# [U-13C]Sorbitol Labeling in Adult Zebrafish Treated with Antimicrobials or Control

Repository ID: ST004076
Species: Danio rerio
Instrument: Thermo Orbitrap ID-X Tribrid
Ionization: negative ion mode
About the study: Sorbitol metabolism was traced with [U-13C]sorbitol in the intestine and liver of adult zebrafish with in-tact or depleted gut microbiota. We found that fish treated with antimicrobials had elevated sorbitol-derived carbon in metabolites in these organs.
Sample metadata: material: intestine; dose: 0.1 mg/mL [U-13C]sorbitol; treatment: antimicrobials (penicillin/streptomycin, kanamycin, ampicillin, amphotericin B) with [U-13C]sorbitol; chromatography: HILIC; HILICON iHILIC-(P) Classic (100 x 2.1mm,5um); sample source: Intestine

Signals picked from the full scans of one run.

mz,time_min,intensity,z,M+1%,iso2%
384.185,2.60,2.6e4,-,-,-
252.572,2.60,2.5e4,-,-,-
385.187,2.60,1.8e4,-,-,-
103.040,2.60,5.4e3,-,-,-
96.960,2.62,6.0e4,-,-,-
119.037,2.62,2.5e4,-,-,-
178.073,2.62,1.5e4,1,9,-
141.020,2.62,8.7e3,-,-,-
116.929,2.62,5.0e3,-,-,-
79.957,2.64,5.1e3,-,-,-
125.024,2.65,6.1e4,-,-,-
286.984,2.66,9.0e3,-,-,-
205.980,2.66,5.7e3,-,-,-
79.957,2.66,5.6e3,-,-,-
410.969,2.67,5.0e3,-,-,-
247.111,2.67,4.8e3,-,-,-
118.993,2.67,4.6e3,-,-,-
432.951,2.67,4.4e3,-,-,-
387.202,2.68,7.2e3,1,29,-
530.279,2.68,8.4e3,1,32,-
121.031,2.68,7.8e3,-,-,-
111.009,2.68,5.2e3,-,-,-
215.049,2.69,9.8e3,-,-,-
243.159,2.69,5.7e3,-,-,-
266.070,2.69,4.2e3,-,-,-
192.067,2.70,9.2e4,1,6,-
465.322,2.70,3.7e4,1,26,5
308.117,2.71,1.6e4,1,13,-
289.958,2.71,5.6e3,-,-,-
96.960,2.71,4.6e3,-,-,-
215.051,2.71,4.2e3,-,-,-
355.140,2.72,6.8e3,-,-,-
113.035,2.72,5.8e3,-,-,-
348.160,2.73,4.6e3,-,-,-
192.033,2.73,4.1e3,-,-,-
311.070,2.74,5.5e3,1,17,-
113.036,2.74,4.8e3,-,-,-
315.181,2.74,4.4e3,-,-,-
190.054,2.75,2.1e4,-,-,-
371.230,2.75,6.1e3,-,-,-
